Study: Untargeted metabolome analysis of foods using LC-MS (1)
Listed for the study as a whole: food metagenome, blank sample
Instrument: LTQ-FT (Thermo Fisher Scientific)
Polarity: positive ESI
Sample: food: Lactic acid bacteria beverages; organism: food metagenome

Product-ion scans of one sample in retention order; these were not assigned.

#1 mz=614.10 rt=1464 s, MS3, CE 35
peak,peak_mz,Rel. Int.
1,605.5438,16
2,604.8959,498
3,596.7049,101
4,596.0031,999
5,587.2004,890
6,581.7618,15
7,581.0096,473
8,578.3487,53
9,572.7753,17
10,572.1104,391
11,569.6748,50
12,569.0538,111
13,563.2582,139
14,560.4423,38
15,554.0744,224
16,515.1202,38
17,491.5554,77
18,308.3432,12

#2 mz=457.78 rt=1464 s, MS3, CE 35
peak,peak_mz,Rel. Int.
1,446.6838,430
2,445.6885,703
3,442.2204,48
4,439.5631,104
5,438.2131,307
6,435.6609,88
7,431.0071,182
8,403.9753,999
9,399.8251,74
10,397.7110,583
11,396.5617,21
12,391.6836,609
13,387.6436,191
14,385.7461,166
15,382.2980,64
16,381.6701,444
17,376.3986,121
18,246.6864,14

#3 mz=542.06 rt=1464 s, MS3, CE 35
peak,peak_mz,Rel. Int.
1,533.8813,16
2,532.9619,999
3,524.4800,77
4,523.8298,212
5,517.0753,10
6,515.0945,692
7,506.3397,40
8,500.0778,265
9,494.6013,18
10,485.3397,25
11,461.2289,32

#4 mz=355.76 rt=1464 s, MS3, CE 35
peak,peak_mz,Rel. Int.
1,349.6080,54
2,345.6601,72
3,344.7191,112
4,343.6856,417
5,334.8906,71
6,333.9957,843
7,308.2592,124
8,271.9586,100
9,248.1336,60
10,247.0699,999
11,219.2394,83
12,132.8555,77
13,119.8904,183
14,99.8146,49

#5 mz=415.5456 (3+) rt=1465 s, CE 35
peak,peak_mz,Rel. Int.
1,544.6500,13
2,541.9969,999
3,532.9786,774
4,524.5505,59
5,523.8158,202
6,515.4917,42
7,514.8675,266
8,500.0137,224
9,491.1391,19
10,460.9462,44
11,403.6963,309
12,397.6686,38
13,391.8463,28
14,376.7876,32
15,369.8278,16
16,361.6785,176
17,357.5432,16
18,355.7720,425
19,349.6175,36
20,333.8656,39
21,324.9705,18
22,144.8244,20

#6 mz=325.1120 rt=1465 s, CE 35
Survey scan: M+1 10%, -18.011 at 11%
peak,peak_mz,Rel. Int.
1,309.2943,31
2,307.1787,318
3,288.8983,999
4,287.8001,91
5,281.3283,28
6,271.0495,194
7,269.2891,738
8,268.1597,651
9,265.1172,33
10,258.8412,192
11,253.0053,45
12,247.0661,46
13,241.0397,71
14,235.0964,36
15,216.8922,48
16,213.2635,26
17,162.8533,185
18,162.1972,18
19,144.9621,77
20,134.9903,23
21,127.1649,26
22,114.9755,19

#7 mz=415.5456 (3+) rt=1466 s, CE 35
peak,peak_mz,Rel. Int.
1,543.0726,45
2,542.0541,999
3,534.0201,16
4,533.0580,584
5,524.4534,77
6,523.8277,160
7,515.8327,10
8,514.9977,225
9,500.9185,16
10,500.1312,132
11,491.0327,14
12,460.8126,13
13,404.3148,11
14,403.6591,146
15,397.6521,40
16,391.9135,13
17,369.7163,14
18,361.6517,157
19,355.7874,296
20,343.6033,24
21,333.9355,10
22,247.1208,12

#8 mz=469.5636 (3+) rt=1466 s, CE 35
peak,peak_mz,Rel. Int.
1,623.0007,944
2,614.5007,250
3,613.8848,605
4,605.0042,534
5,596.5135,112
6,595.8268,180
7,586.9714,73
8,581.5126,34
9,580.7597,198
10,571.8863,52
11,542.0292,53
12,460.4615,86
13,459.5821,36
14,458.7381,62
15,457.7164,999
16,452.2112,121
17,451.2697,43
18,447.5163,39
19,415.5652,267
20,409.7892,770
21,403.7671,123
22,397.6650,57

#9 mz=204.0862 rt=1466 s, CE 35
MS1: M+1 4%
peak,peak_mz,Rel. Int.
1,186.9660,56
2,186.0021,592
3,173.9843,26
4,167.9140,999
5,162.9754,45
6,161.9704,40
7,156.0472,171
8,150.0332,56
9,145.0395,111
10,143.9951,550
11,137.9649,161
12,126.8917,70
13,125.9408,392
14,113.9826,502
15,96.8957,42
16,95.8982,121
17,83.8752,45
18,67.9323,17

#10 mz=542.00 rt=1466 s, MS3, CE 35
peak,peak_mz,Rel. Int.
1,532.9434,999
2,524.4326,28
3,523.7535,226
4,515.0615,632
5,506.6502,20
6,505.9716,125
7,501.0181,23
8,500.0294,311
9,491.5372,26
10,461.5428,33
11,460.9365,124
12,418.8407,17
13,289.1539,22

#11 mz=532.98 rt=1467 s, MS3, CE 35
peak,peak_mz,Rel. Int.
1,524.0012,481
2,515.5185,125
3,514.8631,999
4,506.8456,37
5,506.1487,194
6,500.4188,77
7,499.8101,340
8,494.4164,64
9,492.1486,17
10,491.4919,31
11,479.2031,14
12,467.0096,58
13,460.8889,26

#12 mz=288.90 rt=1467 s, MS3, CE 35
peak,peak_mz,Rel. Int.
1,270.9761,671
2,243.1910,685
3,234.9011,483
4,233.3008,293
5,229.1568,648
6,218.7562,271
7,203.0614,246
8,201.1951,641
9,187.1279,589
10,174.8360,271
11,163.0227,999

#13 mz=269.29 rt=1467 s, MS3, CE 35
peak,peak_mz,Rel. Int.
1,252.1564,26
2,213.1696,999
3,212.1388,539

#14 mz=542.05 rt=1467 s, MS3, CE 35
peak,peak_mz,Rel. Int.
1,534.1152,64
2,532.9464,999
3,524.7255,56
4,523.9185,222
5,516.1040,25
6,515.0849,906
7,506.0939,34
8,500.5032,180
9,499.8644,441
10,485.3140,60
11,466.7583,12
12,461.5341,33

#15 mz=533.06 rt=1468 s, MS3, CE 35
peak,peak_mz,Rel. Int.
1,524.6720,84
2,523.9785,484
3,515.5126,749
4,514.9111,999
5,506.2559,243
6,499.9870,769
7,497.4433,18
8,492.0291,20
9,488.0988,11
10,485.6411,37
11,484.9019,86
12,474.2496,24
13,460.8300,15
14,433.6284,30
15,362.7597,24

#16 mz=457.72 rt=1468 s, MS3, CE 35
peak,peak_mz,Rel. Int.
1,446.5746,73
2,445.7210,543
3,436.6383,89
4,436.0250,168
5,430.9420,96
6,427.8015,210
7,424.0182,91
8,410.1255,145
9,403.7737,999
10,397.8191,415
11,392.4732,52
12,391.7299,644
13,387.7767,376
14,386.4107,17
15,381.5664,156
16,246.9551,34
17,219.2195,41
18,173.1469,20
19,144.9426,31

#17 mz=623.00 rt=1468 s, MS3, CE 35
peak,peak_mz,Rel. Int.
1,613.9871,715
2,605.5986,491
3,604.9329,999
4,596.5563,48
5,595.9196,647
6,586.9909,952
7,581.1956,448
8,572.3488,821
9,568.7984,175
10,557.5884,142
11,554.0746,182
12,541.8297,171
13,506.4999,29
14,461.0728,53

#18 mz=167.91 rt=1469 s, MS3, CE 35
peak,peak_mz,Rel. Int.
1,150.0047,173
2,138.0012,147
3,126.0455,872
4,122.2736,108
5,109.9210,999
6,108.0444,91
7,98.1420,192

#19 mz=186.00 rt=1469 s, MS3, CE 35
peak,peak_mz,Rel. Int.
1,167.9959,999
2,157.9200,75
3,155.9696,566
4,150.3106,34
5,143.8835,199
6,142.0739,19
7,140.2135,17
8,137.8210,83
9,126.8539,135
10,125.8573,645
11,115.9099,22
12,113.9292,42
13,98.1190,78
14,95.9863,32

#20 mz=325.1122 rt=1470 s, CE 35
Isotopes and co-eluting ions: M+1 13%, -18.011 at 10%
peak,peak_mz,Rel. Int.
1,307.1725,140
2,297.3056,32
3,294.2692,45
4,289.6965,16
5,288.8696,784
6,282.3230,15
7,277.2769,21
8,271.0097,247
9,269.2800,547
10,268.2097,999
11,265.1881,25
12,258.7992,158
13,253.1750,85
14,234.9131,19
15,228.9692,55
16,225.0286,12
17,216.9688,13
18,212.0195,113
19,203.0132,10
20,198.8640,12
21,181.2246,11
22,126.9989,66

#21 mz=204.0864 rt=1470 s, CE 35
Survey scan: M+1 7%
peak,peak_mz,Rel. Int.
1,187.0534,88
2,186.1095,523
3,183.1891,29
4,174.0575,10
5,167.9175,999
6,163.0283,27
7,161.9499,17
8,156.0253,180
9,149.8992,52
10,145.0369,73
11,144.0380,554
12,137.9928,189
13,126.9977,120
14,125.9836,333
15,113.9438,462
16,98.0541,19
17,95.8977,104
18,84.0447,25

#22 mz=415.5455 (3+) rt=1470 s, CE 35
peak,peak_mz,Rel. Int.
1,542.9393,57
2,542.0677,999
3,534.0208,35
4,533.0015,849
5,524.0475,315
6,515.1266,259
7,500.0750,181
8,490.9582,33
9,460.9904,47
10,404.4584,62
11,403.7804,690
12,398.2767,18
13,397.6364,100
14,392.8736,17
15,391.7334,20
16,381.9354,14
17,361.8139,269
18,357.6882,16
19,356.5378,42
20,355.7550,642
21,333.6837,14
22,144.9424,21

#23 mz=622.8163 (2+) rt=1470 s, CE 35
peak,peak_mz,Rel. Int.
1,842.7688,21
2,784.2010,24
3,761.5113,19
4,613.9737,314
5,606.0319,44
6,605.0042,759
7,596.8029,21
8,595.9642,119
9,587.1750,131
10,572.0436,49
11,569.1624,32
12,554.0235,73
13,542.6279,21
14,541.9299,43
15,532.8825,48
16,524.1082,28
17,515.4648,287
18,514.8647,999
19,506.4713,41
20,505.7498,33
21,499.9887,888
22,460.8954,171

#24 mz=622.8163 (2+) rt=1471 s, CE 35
peak,peak_mz,Rel. Int.
1,697.1890,28
2,613.9753,385
3,605.9731,53
4,605.1118,657
5,596.1656,130
6,587.9726,33
7,587.0670,105
8,581.5812,36
9,580.8633,54
10,572.0184,45
11,563.2488,23
12,554.2881,41
13,538.8928,20
14,532.9007,50
15,524.0680,74
16,515.9509,69
17,515.0546,999
18,506.4210,20
19,500.8309,53
20,500.0143,672
21,462.0873,23
22,460.9673,115

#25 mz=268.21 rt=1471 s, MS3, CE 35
peak,peak_mz,Rel. Int.
1,252.1570,102
2,213.0935,61
3,212.1467,999
4,184.2543,21
5,156.1083,21
6,120.7280,42
7,119.9829,13

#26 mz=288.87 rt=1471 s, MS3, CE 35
peak,peak_mz,Rel. Int.
1,271.2238,999
2,253.1801,222
3,214.8294,313
4,211.2086,783
5,193.0720,249
6,169.0965,870

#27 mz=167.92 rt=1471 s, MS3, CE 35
peak,peak_mz,Rel. Int.
1,150.0355,493
2,138.0799,342
3,125.9770,664
4,109.9522,999
5,99.9842,34
6,99.0406,79
7,80.7245,57

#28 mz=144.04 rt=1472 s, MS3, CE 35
peak,peak_mz,Rel. Int.
1,126.9663,44
2,125.9928,999
3,97.9938,33

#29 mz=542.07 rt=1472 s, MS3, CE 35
peak,peak_mz,Rel. Int.
1,535.0433,13
2,533.5438,189
3,532.9052,999
4,524.9884,24
5,524.0881,375
6,516.1984,11
7,515.5519,181
8,514.9478,368
9,507.7460,12
10,506.9332,11
11,506.2559,12
12,501.1746,10
13,499.9747,338
14,466.9547,65
15,460.9803,95

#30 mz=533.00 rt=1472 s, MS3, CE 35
peak,peak_mz,Rel. Int.
1,524.9802,22
2,524.0878,331
3,515.0820,999
4,507.0347,11
5,506.2386,75
6,500.5345,143
7,499.8897,544
8,491.3528,38
9,461.1447,59
10,453.2759,22
